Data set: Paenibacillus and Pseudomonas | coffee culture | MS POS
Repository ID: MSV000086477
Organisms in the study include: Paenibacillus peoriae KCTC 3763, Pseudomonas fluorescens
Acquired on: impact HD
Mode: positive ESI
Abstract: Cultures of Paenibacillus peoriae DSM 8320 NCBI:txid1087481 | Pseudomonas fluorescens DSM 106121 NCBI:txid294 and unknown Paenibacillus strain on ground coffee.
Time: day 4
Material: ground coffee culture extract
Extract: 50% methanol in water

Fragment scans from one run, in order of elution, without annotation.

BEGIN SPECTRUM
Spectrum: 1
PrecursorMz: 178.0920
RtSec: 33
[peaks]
178.0922(100)
120.0402(71)
107.0297(68)
132.0424(61)
108.0372(27)
133.0145(26)
136.0382(14)
121.0473(13)
133.0481(13)
134.0586(13)
134.0223(10)
122.0195(10)
148.0407(9)
160.0418(9)
146.0595(8)
176.0393(8)
106.0215(7)
123.0284(7)
END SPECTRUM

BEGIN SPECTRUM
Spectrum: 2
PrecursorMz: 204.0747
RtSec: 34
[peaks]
204.0751(100)
107.0297(34)
202.0591(27)
144.0446(26)
158.0626(26)
134.0222(17)
132.0425(12)
160.0423(11)
186.0609(9)
159.0691(9)
187.0690(9)
148.0407(8)
146.0604(8)
174.0597(8)
176.0771(7)
186.0266(7)
130.0264(7)
125.0082(6)
END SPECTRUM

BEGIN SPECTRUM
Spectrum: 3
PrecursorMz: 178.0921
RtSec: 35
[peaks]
178.0924(100)
107.0297(67)
132.0425(55)
120.0403(50)
108.0372(27)
133.0152(13)
133.0492(13)
121.0467(12)
134.0222(10)
136.0381(9)
122.0199(9)
134.0577(9)
160.0427(8)
106.0215(7)
92.0031(6)
148.0403(6)
125.0078(6)
117.0172(5)
END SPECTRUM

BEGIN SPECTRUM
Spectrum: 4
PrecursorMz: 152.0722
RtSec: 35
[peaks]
150.0564(100)
93.0110(51)
80.9845(48)
109.0095(27)
122.0201(25)
108.0013(16)
106.0223(15)
134.0223(14)
120.0042(12)
80.0008(10)
107.0288(10)
92.0025(10)
110.0169(10)
137.0471(10)
126.0151(9)
95.9986(7)
134.0583(7)
152.0711(7)
END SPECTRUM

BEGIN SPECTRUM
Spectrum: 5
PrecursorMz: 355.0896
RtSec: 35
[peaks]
163.0063(100)
135.0064(16)
144.9926(11)
164.0099(10)
END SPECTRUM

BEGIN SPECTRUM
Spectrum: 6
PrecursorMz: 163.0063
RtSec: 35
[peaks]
120.0402(100)
103.0104(69)
88.9917(43)
145.0410(31)
136.0391(20)
107.0295(19)
123.0285(14)
122.0210(13)
135.0066(12)
108.0016(12)
134.0241(12)
118.0236(12)
148.0390(10)
121.0469(10)
133.0137(10)
109.0092(10)
146.0250(9)
91.0075(9)
END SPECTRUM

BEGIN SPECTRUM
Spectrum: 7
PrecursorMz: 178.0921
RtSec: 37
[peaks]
178.0921(100)
107.0300(65)
132.0425(43)
120.0406(42)
108.0377(23)
133.0491(14)
121.0477(13)
136.0383(9)
134.0583(8)
80.9846(7)
134.0222(7)
92.0029(6)
148.0411(6)
160.0424(5)
122.0199(5)
125.0076(4)
106.0214(4)
176.0400(4)
END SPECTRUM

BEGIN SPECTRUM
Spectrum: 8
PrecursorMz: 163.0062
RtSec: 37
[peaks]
120.0407(100)
109.0100(90)
88.9912(78)
122.0204(46)
103.0111(41)
136.0389(35)
123.0280(30)
145.0411(29)
161.0383(26)
134.0226(26)
107.0298(26)
135.0060(23)
148.0397(23)
133.0143(23)
116.9933(20)
80.0000(19)
149.0469(17)
147.0344(16)
END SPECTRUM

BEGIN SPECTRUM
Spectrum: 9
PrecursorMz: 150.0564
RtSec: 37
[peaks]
150.0565(100)
93.0113(33)
106.0218(31)
122.0197(29)
132.0420(16)
148.0771(15)
109.0096(15)
107.0303(14)
80.9848(13)
108.0023(12)
134.0217(10)
133.0510(7)
126.0159(7)
80.0005(7)
120.0043(6)
95.9992(6)
92.0030(6)
110.9898(6)
END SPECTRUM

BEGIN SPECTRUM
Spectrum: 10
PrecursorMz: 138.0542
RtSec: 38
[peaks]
123.0284(100)
138.0544(91)
107.0303(63)
94.0193(57)
136.0384(30)
120.0407(26)
95.0266(25)
92.0031(22)
136.0750(21)
110.0173(20)
108.0356(12)
106.0220(12)
121.0474(12)
124.0312(10)
108.0026(10)
125.0082(9)
95.9983(9)
93.0105(8)
END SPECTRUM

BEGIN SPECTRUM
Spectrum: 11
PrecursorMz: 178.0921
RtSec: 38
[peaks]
178.0925(100)
107.0298(67)
80.9846(51)
120.0403(49)
132.0426(41)
108.0373(29)
121.0474(15)
136.0392(12)
133.0486(10)
106.0219(8)
122.0200(8)
148.0413(8)
134.0578(8)
165.0459(7)
133.0139(6)
160.0420(6)
134.0218(6)
138.0298(5)
END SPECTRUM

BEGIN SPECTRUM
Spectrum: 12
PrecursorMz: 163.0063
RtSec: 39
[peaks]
109.0092(100)
88.9914(60)
122.0199(43)
120.0402(41)
136.0381(33)
133.0146(21)
148.0397(20)
161.0396(19)
123.0281(18)
116.9931(18)
145.0398(18)
135.0064(18)
107.0297(16)
118.0235(16)
134.0221(16)
103.0118(14)
110.0173(13)
147.0333(13)
END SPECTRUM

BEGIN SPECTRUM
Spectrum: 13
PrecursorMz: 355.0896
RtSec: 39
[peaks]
163.0062(100)
135.0066(16)
144.9924(12)
164.0098(10)
116.9921(5)
END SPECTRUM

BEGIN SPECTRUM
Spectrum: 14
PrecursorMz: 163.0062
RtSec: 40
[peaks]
88.9915(100)
109.0093(93)
136.0382(54)
122.0201(48)
148.0395(39)
123.0279(35)
116.9931(32)
107.0295(31)
120.0402(30)
134.0217(30)
147.0327(29)
145.0389(26)
135.0058(25)
161.0399(25)
133.0141(24)
149.0477(24)
106.0214(24)
118.0245(23)
END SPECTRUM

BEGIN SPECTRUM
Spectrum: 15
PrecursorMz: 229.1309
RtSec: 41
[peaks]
215.0677(100)
70.0133(59)
200.0439(43)
181.0665(24)
83.9960(24)
123.0053(22)
149.0351(18)
136.0393(17)
125.0334(16)
216.0709(16)
144.0436(14)
227.1196(14)
160.0427(12)
138.0482(12)
172.0454(12)
107.0285(11)
84.0331(11)
142.0857(11)
END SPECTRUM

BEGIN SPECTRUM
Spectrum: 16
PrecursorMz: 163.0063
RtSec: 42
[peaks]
88.9917(100)
136.0379(45)
161.0385(37)
122.0206(36)
120.0406(31)
134.0217(30)
148.0407(30)
123.0279(30)
116.9926(27)
135.0072(25)
109.0102(24)
147.0315(23)
147.9849(22)
118.0236(20)
145.0419(20)
94.0190(18)
106.0213(17)
133.0139(16)
END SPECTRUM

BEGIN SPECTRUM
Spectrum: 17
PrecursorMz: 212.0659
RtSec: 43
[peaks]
126.0163(100)
152.0368(45)
166.0556(29)
134.0222(26)
122.0207(24)
136.0381(23)
210.1227(21)
124.0369(19)
210.0869(17)
108.0020(16)
133.0389(15)
147.0577(14)
109.0095(14)
123.0271(14)
212.0636(14)
192.0745(14)
148.0415(13)
138.0181(13)
END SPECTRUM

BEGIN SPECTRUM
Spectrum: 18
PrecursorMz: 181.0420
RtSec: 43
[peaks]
138.0292(100)
122.0203(93)
123.0277(86)
136.0383(49)
181.0418(44)
108.0025(34)
110.0290(29)
137.0437(28)
164.0362(22)
134.0221(20)
179.0919(20)
123.0031(19)
108.0349(16)
134.0577(16)
163.0288(15)
95.9988(15)
94.0187(14)
107.0283(14)
END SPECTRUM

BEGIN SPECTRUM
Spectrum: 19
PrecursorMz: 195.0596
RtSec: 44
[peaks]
138.0293(100)
195.0596(30)
110.0289(23)
123.0025(11)
83.0120(7)
139.0322(6)
150.0565(4)
END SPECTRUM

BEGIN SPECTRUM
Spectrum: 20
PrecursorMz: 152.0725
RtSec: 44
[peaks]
150.0571(100)
95.9991(91)
110.0174(44)
109.0095(38)
122.0203(38)
80.9847(35)
134.0228(34)
152.0721(30)
106.0216(29)
139.0252(24)
108.0022(22)
93.0106(21)
107.0185(20)
123.0282(20)
124.0358(19)
79.9998(14)
126.0152(14)
137.0460(12)
END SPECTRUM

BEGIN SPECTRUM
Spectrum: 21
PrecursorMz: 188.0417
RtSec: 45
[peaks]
118.0242(100)
143.0366(74)
146.0250(51)
144.0441(51)
115.0132(39)
142.0278(33)
160.0790(26)
188.0423(24)
117.0164(21)
132.0433(17)
170.0280(16)
147.0319(14)
134.0235(13)
162.0589(11)
160.0401(10)
91.0076(10)
119.0279(9)
133.0145(8)
END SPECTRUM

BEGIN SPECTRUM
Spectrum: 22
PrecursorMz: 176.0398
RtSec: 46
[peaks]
174.0604(100)
80.9845(64)
144.0448(54)
107.0296(24)
131.0346(14)
132.0423(13)
125.0074(11)
130.0269(11)
146.0604(10)
173.0516(10)
145.0493(8)
94.0191(6)
93.0107(5)
92.0033(5)
END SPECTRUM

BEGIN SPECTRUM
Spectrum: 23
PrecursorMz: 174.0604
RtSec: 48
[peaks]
174.0605(100)
144.0450(44)
107.0301(17)
80.9846(17)
131.0345(10)
125.0079(9)
146.0611(9)
132.0421(8)
130.0268(8)
145.0502(6)
94.0193(4)
92.0036(3)
93.0107(3)
115.0128(3)
91.0082(2)
END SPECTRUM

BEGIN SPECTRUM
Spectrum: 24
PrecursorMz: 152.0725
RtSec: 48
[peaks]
95.9986(100)
150.0567(57)
110.0175(28)
109.0100(25)
134.0223(24)
152.0723(20)
122.0201(18)
124.0362(15)
108.0016(15)
139.0249(14)
136.0025(13)
123.0276(13)
79.9999(12)
80.9837(11)
135.0294(10)
93.0112(9)
107.0273(7)
126.0163(7)
END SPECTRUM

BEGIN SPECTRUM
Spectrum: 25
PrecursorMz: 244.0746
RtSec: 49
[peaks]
123.0044(100)
244.0747(93)
108.0017(91)
122.0199(21)
126.0161(11)
134.0219(11)
109.0066(8)
124.0081(7)
141.0663(6)
225.1363(6)
120.0409(6)
84.0326(4)
134.0585(4)
140.1074(4)
END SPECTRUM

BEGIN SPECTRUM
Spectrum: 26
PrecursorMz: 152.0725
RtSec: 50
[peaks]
95.9990(100)
150.0563(49)
110.0172(22)
134.0220(17)
152.0730(17)
109.0096(15)
124.0362(15)
122.0202(13)
136.0013(11)
80.9845(11)
108.0026(9)
93.0115(8)
123.0282(8)
139.0269(7)
126.0153(6)
134.0587(6)
97.0021(6)
135.0308(6)
END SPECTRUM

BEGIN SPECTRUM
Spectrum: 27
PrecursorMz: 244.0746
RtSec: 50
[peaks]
123.0045(100)
108.0017(89)
244.0749(83)
122.0202(17)
126.0165(10)
109.0071(9)
124.0077(9)
134.0225(7)
225.1357(6)
84.0327(5)
141.0666(5)
197.1383(4)
END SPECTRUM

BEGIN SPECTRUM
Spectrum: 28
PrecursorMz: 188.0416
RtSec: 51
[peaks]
188.0421(100)
143.0372(77)
118.0239(64)
115.0137(49)
144.0448(48)
160.0428(39)
146.0246(33)
142.0284(30)
160.0798(23)
105.9854(20)
117.0176(20)
133.0134(19)
140.1056(18)
147.0328(16)
172.0440(15)
162.0220(14)
170.0287(12)
91.0076(12)
END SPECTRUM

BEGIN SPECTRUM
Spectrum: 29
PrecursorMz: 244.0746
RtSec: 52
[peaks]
244.0747(100)
123.0042(91)
108.0014(90)
122.0202(19)
134.0228(9)
126.0158(8)
124.0076(6)
109.0074(6)
141.0663(5)
225.1357(5)
137.0221(4)
END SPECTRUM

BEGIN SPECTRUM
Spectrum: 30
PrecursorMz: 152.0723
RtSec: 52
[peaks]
95.9985(100)
150.0562(52)
134.0227(23)
152.0725(19)
80.9844(19)
110.0172(19)
109.0102(18)
108.0015(16)
136.0012(15)
126.0162(15)
124.0364(15)
122.0201(14)
123.0278(14)
139.0273(12)
106.0215(11)
137.0471(11)
94.0185(10)
93.0122(8)
END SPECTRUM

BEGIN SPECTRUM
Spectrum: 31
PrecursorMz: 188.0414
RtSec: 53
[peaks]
188.0421(100)
128.0107(50)
118.0248(45)
144.0443(40)
115.0127(37)
143.0360(36)
160.0429(36)
146.0250(33)
140.1068(27)
133.0139(24)
142.0285(20)
117.0158(20)
162.0222(18)
132.0418(16)
160.0798(15)
95.9991(14)
116.0114(13)
170.0271(13)
END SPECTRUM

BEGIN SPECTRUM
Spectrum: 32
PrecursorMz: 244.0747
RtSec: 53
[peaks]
123.0042(100)
244.0747(95)
108.0016(88)
122.0200(20)
126.0154(9)
134.0222(7)
109.0067(7)
124.0075(6)
END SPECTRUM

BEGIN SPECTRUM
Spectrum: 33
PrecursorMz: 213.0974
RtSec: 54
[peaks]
135.0543(100)
123.0522(99)
149.0721(91)
177.0711(56)
147.0560(53)
122.0439(50)
121.0307(26)
126.0170(25)
151.0513(25)
201.0149(24)
195.0845(20)
213.0968(20)
159.0592(18)
165.0708(18)
107.0287(17)
152.0354(16)
139.0491(16)
173.0755(16)
END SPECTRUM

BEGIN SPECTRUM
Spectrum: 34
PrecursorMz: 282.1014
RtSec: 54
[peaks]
150.0427(100)
280.1358(10)
120.0402(8)
280.1017(8)
151.0451(8)
134.0238(7)
136.0248(5)
136.0380(5)
122.0212(4)
152.0358(4)
200.9799(4)
END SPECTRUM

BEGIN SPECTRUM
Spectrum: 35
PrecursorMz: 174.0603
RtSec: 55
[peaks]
174.0603(100)
144.0451(49)
107.0299(18)
131.0345(16)
146.0609(10)
130.0266(9)
80.9845(9)
132.0421(9)
125.0079(8)
145.0496(6)
94.0197(6)
92.0033(4)
148.0405(4)
93.0113(3)
115.0125(3)
106.0221(2)
146.0252(2)
95.9992(2)
END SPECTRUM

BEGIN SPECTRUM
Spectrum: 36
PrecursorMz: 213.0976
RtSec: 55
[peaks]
123.0518(100)
135.0541(93)
149.0722(68)
177.0709(64)
122.0444(54)
147.0556(45)
121.0285(29)
201.0150(22)
152.0370(21)
80.0007(19)
159.0579(19)
166.0531(18)
195.0845(17)
126.0144(16)
165.0711(16)
151.0527(15)
120.0400(15)
213.0952(14)
END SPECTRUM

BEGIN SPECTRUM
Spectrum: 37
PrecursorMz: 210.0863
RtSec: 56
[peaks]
210.0860(100)
164.0740(97)
208.1076(62)
135.0558(59)
123.0516(59)
149.0719(54)
148.0393(46)
177.0726(44)
208.0717(43)
122.0440(40)
108.0378(39)
150.0561(39)
192.0732(39)
147.0568(36)
126.0154(35)
162.0595(33)
128.0314(33)
133.0149(31)
END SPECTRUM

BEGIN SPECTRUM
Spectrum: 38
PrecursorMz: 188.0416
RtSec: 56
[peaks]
188.0417(100)
160.0428(38)
128.0122(25)
115.0128(24)
142.0278(23)
117.0157(20)
144.0444(19)
118.0240(19)
143.0349(17)
146.0265(16)
160.0795(16)
132.0424(14)
170.0285(14)
147.0321(13)
133.0152(12)
134.0215(11)
116.0081(10)
145.0424(10)
END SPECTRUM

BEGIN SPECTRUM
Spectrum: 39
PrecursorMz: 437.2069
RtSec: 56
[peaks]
110.0292(100)
156.0430(96)
211.0818(70)
437.2051(30)
195.0601(27)
163.0058(22)
141.0658(22)
155.0592(21)
227.0871(18)
434.1727(13)
169.0658(11)
435.1728(9)
169.1011(9)
244.0731(9)
212.0844(7)
204.0376(7)
435.2117(7)
157.0465(7)
END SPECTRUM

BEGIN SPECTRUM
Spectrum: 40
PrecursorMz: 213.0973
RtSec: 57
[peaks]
149.0722(100)
123.0515(84)
135.0544(82)
147.0560(58)
177.0716(53)
121.0260(48)
122.0434(41)
126.0149(24)
165.0701(23)
120.0399(18)
166.0562(18)
195.0851(17)
103.0101(17)
200.0441(17)
151.0537(17)
152.0354(16)
138.0437(14)
213.0985(14)
END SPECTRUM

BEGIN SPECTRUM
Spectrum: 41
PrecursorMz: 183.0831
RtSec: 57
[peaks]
109.0333(100)
132.0307(93)
108.0252(79)
121.0361(73)
147.0562(64)
124.0104(56)
122.0442(32)
165.0703(31)
131.0214(31)
133.0382(24)
145.0393(23)
104.0635(20)
135.0534(20)
139.0379(19)
122.0209(17)
146.0478(17)
181.0401(13)
80.9847(13)
END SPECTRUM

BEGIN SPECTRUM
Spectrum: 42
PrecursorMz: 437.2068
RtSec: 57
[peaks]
156.0432(100)
110.0286(95)
211.0824(56)
195.0592(30)
141.0664(27)
163.0062(24)
437.2062(22)
155.0590(12)
227.0871(11)
212.0836(11)
434.1768(10)
435.1798(10)
435.2105(9)
391.1976(8)
204.0401(8)
157.0452(7)
166.0295(6)
278.1205(5)
END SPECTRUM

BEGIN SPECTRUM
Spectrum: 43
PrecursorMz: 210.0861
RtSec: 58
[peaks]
210.0866(100)
164.0737(91)
148.0401(66)
208.1069(56)
136.0385(56)
149.0730(51)
95.9994(50)
192.0736(48)
135.0553(45)
150.0562(42)
134.0217(42)
123.0515(39)
162.0582(38)
128.0319(37)
146.0253(37)
149.0469(32)
166.0546(32)
122.0197(32)
END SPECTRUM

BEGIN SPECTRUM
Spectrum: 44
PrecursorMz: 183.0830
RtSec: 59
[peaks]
132.0303(100)
147.0562(90)
109.0332(88)
124.0109(86)
108.0249(73)
121.0359(68)
145.0406(34)
133.0379(29)
165.0713(28)
135.0530(22)
122.0445(18)
80.9844(16)
122.0212(16)
123.0511(15)
131.0233(15)
146.0500(15)
107.0166(13)
181.0427(12)
END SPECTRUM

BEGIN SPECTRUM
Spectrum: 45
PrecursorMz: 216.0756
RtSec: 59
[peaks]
216.0769(100)
121.0247(78)
103.0098(38)
120.0399(26)
107.0293(18)
200.0436(18)
144.0448(17)
158.0621(16)
91.0070(16)
98.9302(15)
150.9351(15)
172.0441(15)
93.0238(14)
132.0403(14)
173.0513(13)
95.9987(12)
160.0439(12)
121.0469(12)
END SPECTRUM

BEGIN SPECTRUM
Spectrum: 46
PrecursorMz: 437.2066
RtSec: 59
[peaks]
156.0430(100)
110.0289(100)
211.0811(69)
195.0607(30)
437.2089(22)
163.0065(17)
141.0663(17)
434.1741(15)
155.0583(13)
435.1756(12)
227.0871(11)
157.0464(9)
209.0741(8)
169.0649(8)
212.0851(8)
111.0334(7)
391.2002(7)
169.1012(6)
END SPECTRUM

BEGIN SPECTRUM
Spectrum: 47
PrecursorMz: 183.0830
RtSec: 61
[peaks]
109.0334(100)
132.0303(96)
124.0112(87)
108.0252(74)
147.0558(74)
121.0357(71)
165.0701(38)
145.0412(31)
122.0439(27)
133.0369(26)
107.0174(21)
181.0416(21)
131.0220(18)
135.0542(17)
164.0364(13)
122.0205(13)
146.0484(12)
94.9667(10)
END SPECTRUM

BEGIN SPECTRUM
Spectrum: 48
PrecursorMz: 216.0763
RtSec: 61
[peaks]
121.0244(100)
216.0764(72)
103.0100(34)
93.0237(23)
95.9992(22)
123.0036(18)
120.0401(18)
158.0639(14)
132.9200(14)
150.9344(14)
144.0457(14)
98.9308(13)
91.0070(11)
147.0329(11)
214.0632(10)
105.0023(10)
148.0385(10)
132.0419(10)
END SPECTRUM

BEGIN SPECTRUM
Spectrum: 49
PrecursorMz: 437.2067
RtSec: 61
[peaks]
156.0430(100)
110.0289(84)
211.0818(61)
195.0589(25)
141.0653(19)
437.2035(15)
434.1746(13)
163.0066(13)
435.1770(12)
155.0584(11)
227.0881(10)
111.0335(9)
260.0725(9)
157.0448(8)
169.0644(8)
181.0426(8)
204.0397(7)
391.1980(6)
END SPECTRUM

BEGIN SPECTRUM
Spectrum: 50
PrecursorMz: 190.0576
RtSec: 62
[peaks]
190.0576(100)
111.9974(50)
146.0245(38)
144.0462(31)
133.0153(27)
188.0415(26)
147.0312(23)
188.0795(21)
160.0419(20)
132.0417(18)
108.0013(18)
134.0224(17)
172.0458(16)
136.0028(14)
148.0378(14)
162.0574(14)
118.0243(13)
145.0422(13)
END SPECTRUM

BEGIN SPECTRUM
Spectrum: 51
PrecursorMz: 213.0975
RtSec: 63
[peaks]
149.0721(100)
135.0539(80)
123.0521(74)
177.0717(56)
147.0568(52)
121.0258(34)
122.0440(32)
134.0462(27)
151.0526(21)
195.0858(17)
107.0183(16)
132.0300(15)
133.0381(14)
120.0304(13)
136.0592(13)
165.0709(11)
103.0098(11)
159.0572(11)
END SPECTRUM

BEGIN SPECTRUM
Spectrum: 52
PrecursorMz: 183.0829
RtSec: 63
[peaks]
124.0109(100)
121.0356(93)
109.0335(80)
108.0254(78)
132.0297(73)
147.0564(57)
133.0380(51)
145.0403(33)
135.0545(26)
165.0697(25)
181.0427(25)
122.0429(23)
96.0109(17)
131.0223(15)
107.0182(14)
80.9853(11)
146.0466(11)
181.0732(10)
END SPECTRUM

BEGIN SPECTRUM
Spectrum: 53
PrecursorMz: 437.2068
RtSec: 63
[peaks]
110.0288(100)
156.0433(85)
211.0815(62)
195.0592(28)
141.0661(25)
260.0709(21)
437.2032(20)
169.0645(15)
163.0063(14)
434.1747(12)
227.0887(12)
181.0431(11)
155.0579(11)
111.0316(10)
157.0464(10)
212.0847(10)
204.0411(8)
435.1762(8)
END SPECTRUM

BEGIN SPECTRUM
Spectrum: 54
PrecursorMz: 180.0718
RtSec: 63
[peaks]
124.0108(100)
180.0721(95)
121.0354(61)
133.0381(58)
109.0095(54)
132.0312(39)
134.0225(38)
110.0181(32)
178.0918(27)
109.0334(26)
122.0425(23)
107.0291(22)
122.0198(21)
178.0563(21)
147.0314(20)
135.0303(19)
136.0379(17)
147.0565(17)
END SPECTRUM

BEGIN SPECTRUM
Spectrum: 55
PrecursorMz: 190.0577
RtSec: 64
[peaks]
190.0573(100)
146.0243(38)
162.0585(26)
111.9973(23)
147.0319(23)
133.0147(20)
144.0440(17)
160.0418(13)
188.0411(13)
172.0453(12)
118.0245(12)
136.0032(12)
148.0399(12)
188.0787(11)
120.0400(11)
134.0232(11)
145.0404(10)
160.0778(9)
END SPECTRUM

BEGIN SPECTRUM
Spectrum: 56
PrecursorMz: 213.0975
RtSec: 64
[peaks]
149.0729(100)
135.0540(87)
123.0518(70)
177.0717(60)
147.0563(56)
122.0436(47)
134.0448(24)
121.0291(22)
151.0517(21)
139.0495(14)
108.0260(14)
159.0592(13)
136.0604(13)
133.0370(12)
148.0637(12)
120.0293(11)
195.0844(11)
213.0976(11)
END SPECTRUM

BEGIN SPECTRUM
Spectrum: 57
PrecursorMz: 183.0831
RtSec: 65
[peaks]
133.0378(100)
121.0359(96)
124.0112(61)
132.0298(52)
109.0333(48)
147.0561(34)
122.0430(34)
108.0255(31)
135.0542(22)
145.0397(20)
181.0417(17)
165.0703(12)
107.0174(11)
131.0223(10)
134.0421(9)
96.0111(9)
125.0306(8)
181.0709(7)
END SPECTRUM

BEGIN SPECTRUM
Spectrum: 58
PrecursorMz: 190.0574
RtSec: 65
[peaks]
190.0576(100)
146.0248(21)
162.0588(21)
147.0323(18)
133.0136(12)
111.9971(12)
160.0424(10)
188.0418(10)
188.0772(9)
148.0400(9)
134.0223(9)
118.0240(8)
108.0013(7)
144.0456(7)
172.0435(7)
120.0408(6)
122.0203(6)
136.0015(6)
END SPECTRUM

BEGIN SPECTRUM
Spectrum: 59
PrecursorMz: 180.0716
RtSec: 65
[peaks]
133.0382(100)
121.0358(78)
124.0109(41)
180.0711(31)
122.0430(28)
134.0223(26)
135.0541(21)
109.0327(14)
109.0095(14)
178.0930(13)
132.0312(13)
110.0169(12)
108.0266(11)
122.0201(10)
107.0186(9)
147.0328(8)
136.0388(7)
123.0273(7)
END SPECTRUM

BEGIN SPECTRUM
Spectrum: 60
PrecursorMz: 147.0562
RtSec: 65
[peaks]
147.0563(100)
132.0309(98)
131.0223(35)
106.0219(15)
145.0404(14)
104.0059(11)
91.0069(10)
120.0393(9)
133.0365(8)
130.0258(7)
133.0163(7)
122.0214(7)
134.0212(6)
105.0162(6)
117.0152(6)
104.9977(5)
118.0242(4)
119.0190(4)
END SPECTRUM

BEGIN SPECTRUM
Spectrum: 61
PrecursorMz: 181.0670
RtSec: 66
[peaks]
133.0379(100)
121.0358(86)
122.0428(26)
135.0534(19)
124.0114(16)
134.0220(10)
134.0426(10)
109.0329(10)
108.0251(10)
107.0168(7)
132.0299(7)
145.0403(6)
150.0447(5)
147.0563(4)
END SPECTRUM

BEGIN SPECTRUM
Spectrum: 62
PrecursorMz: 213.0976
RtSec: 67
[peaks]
135.0541(100)
149.0727(90)
123.0517(64)
177.0719(54)
147.0561(46)
134.0462(36)
122.0437(34)
133.0377(16)
121.0322(14)
195.0842(14)
159.0590(13)
151.0520(13)
165.0705(12)
108.0254(12)
136.0599(11)
139.0499(11)
132.0305(11)
107.0182(10)
END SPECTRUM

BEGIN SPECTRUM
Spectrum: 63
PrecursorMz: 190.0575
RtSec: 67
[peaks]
190.0574(100)
146.0240(29)
162.0584(24)
147.0322(21)
133.0144(11)
148.0398(9)
160.0415(7)
134.0222(6)
118.0240(6)
188.0416(6)
120.0394(5)
144.0449(5)
108.0026(5)
132.0427(5)
172.0446(5)
111.9973(5)
115.0135(4)
136.0015(4)
END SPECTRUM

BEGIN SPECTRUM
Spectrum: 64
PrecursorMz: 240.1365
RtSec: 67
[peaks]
240.1369(100)
108.0025(53)
123.0032(44)
96.0354(42)
98.0510(37)
163.0043(35)
192.0743(30)
135.0057(27)
178.0517(26)
122.0194(25)
148.0425(25)
138.0915(24)
136.0381(20)
98.9323(20)
150.0199(20)
84.0325(20)
238.1214(19)
164.0369(19)
END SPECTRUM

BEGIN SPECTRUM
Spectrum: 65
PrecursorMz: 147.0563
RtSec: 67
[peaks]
147.0558(100)
132.0306(91)
131.0229(52)
133.0357(13)
145.0400(12)
107.0277(10)
106.0216(9)
104.0067(9)
133.0165(8)
91.0089(7)
120.0399(7)
94.0192(6)
80.0011(6)
118.0234(6)
130.0255(6)
117.0178(6)
92.0025(6)
105.0116(5)
END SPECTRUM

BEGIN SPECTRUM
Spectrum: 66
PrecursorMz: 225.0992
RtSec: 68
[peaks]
147.0555(100)
161.0736(71)
159.0582(59)
135.0540(55)
133.0373(55)
189.0738(53)
142.0864(46)
134.0457(38)
178.0560(31)
177.0719(31)
164.0372(30)
134.0234(29)
126.0155(26)
207.0882(25)
223.0875(23)
140.0332(23)
110.0200(23)
225.0998(22)
END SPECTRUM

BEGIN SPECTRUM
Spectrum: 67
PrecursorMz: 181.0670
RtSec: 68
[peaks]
133.0382(100)
121.0359(78)
122.0433(24)
135.0539(19)
134.0428(9)
109.0330(8)
108.0251(7)
124.0111(6)
134.0224(6)
107.0172(6)
150.0433(5)
145.0412(5)
163.0538(4)
END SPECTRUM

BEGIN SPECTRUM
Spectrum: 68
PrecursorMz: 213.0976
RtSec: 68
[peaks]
149.0726(100)
135.0538(90)
123.0515(77)
177.0720(62)
147.0564(50)
122.0443(42)
134.0464(26)
121.0348(21)
136.0591(19)
120.0285(18)
151.0524(17)
133.0378(15)
139.0498(14)
195.0850(14)
150.0556(13)
159.0580(12)
132.0324(12)
108.0251(12)
END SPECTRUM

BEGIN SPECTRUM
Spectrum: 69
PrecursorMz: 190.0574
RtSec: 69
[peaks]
190.0576(100)
162.0583(23)
146.0246(21)
147.0324(19)
133.0152(11)
148.0398(10)
134.0223(9)
160.0437(8)
188.0419(6)
122.0199(6)
108.0015(6)
175.0322(5)
144.0451(5)
120.0399(5)
145.0378(5)
172.0435(5)
132.0427(5)
188.0772(5)
END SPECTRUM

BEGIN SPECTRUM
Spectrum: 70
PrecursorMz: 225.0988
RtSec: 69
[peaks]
147.0559(100)
161.0745(73)
159.0593(55)
142.0859(53)
135.0534(47)
189.0725(39)
225.1000(38)
133.0382(36)
177.0725(35)
207.0873(33)
178.0554(32)
164.0381(27)
163.0550(27)
136.0382(26)
152.0361(25)
148.0624(25)
108.0006(25)
138.0186(24)
END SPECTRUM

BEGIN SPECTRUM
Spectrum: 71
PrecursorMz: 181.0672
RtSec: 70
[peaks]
133.0381(100)
121.0360(84)
122.0433(26)
135.0545(17)
134.0420(8)
108.0256(7)
109.0336(6)
145.0404(6)
134.0224(5)
107.0174(5)
150.0435(4)
END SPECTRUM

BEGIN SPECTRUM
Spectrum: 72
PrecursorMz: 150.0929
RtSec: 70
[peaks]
80.0001(100)
107.0297(93)
132.0421(61)
150.0931(54)
123.0286(50)
133.0384(43)
137.0448(42)
148.0392(41)
120.0410(38)
122.0206(37)
106.0230(36)
94.0181(35)
109.0099(33)
135.0670(32)
121.0402(30)
148.0767(29)
134.0216(28)
95.9988(26)
END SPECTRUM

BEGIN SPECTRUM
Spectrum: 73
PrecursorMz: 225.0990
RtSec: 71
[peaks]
147.0558(100)
135.0550(67)
161.0752(64)
133.0374(53)
134.0468(49)
189.0741(46)
159.0591(44)
164.0373(43)
136.0388(43)
163.0076(32)
142.0860(30)
126.0153(29)
178.0558(28)
177.0723(28)
207.0863(26)
108.0016(26)
110.0188(25)
138.0183(24)
END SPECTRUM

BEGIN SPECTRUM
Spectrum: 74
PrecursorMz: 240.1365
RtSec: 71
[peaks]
240.1374(100)
163.0068(59)
123.0048(54)
192.0739(47)
83.9962(40)
108.0014(39)
135.0062(37)
150.0550(36)
86.0492(34)
148.0401(33)
96.0355(33)
98.9307(30)
137.0262(28)
238.0846(28)
124.0715(27)
152.0607(26)
133.0373(26)
165.0713(25)
END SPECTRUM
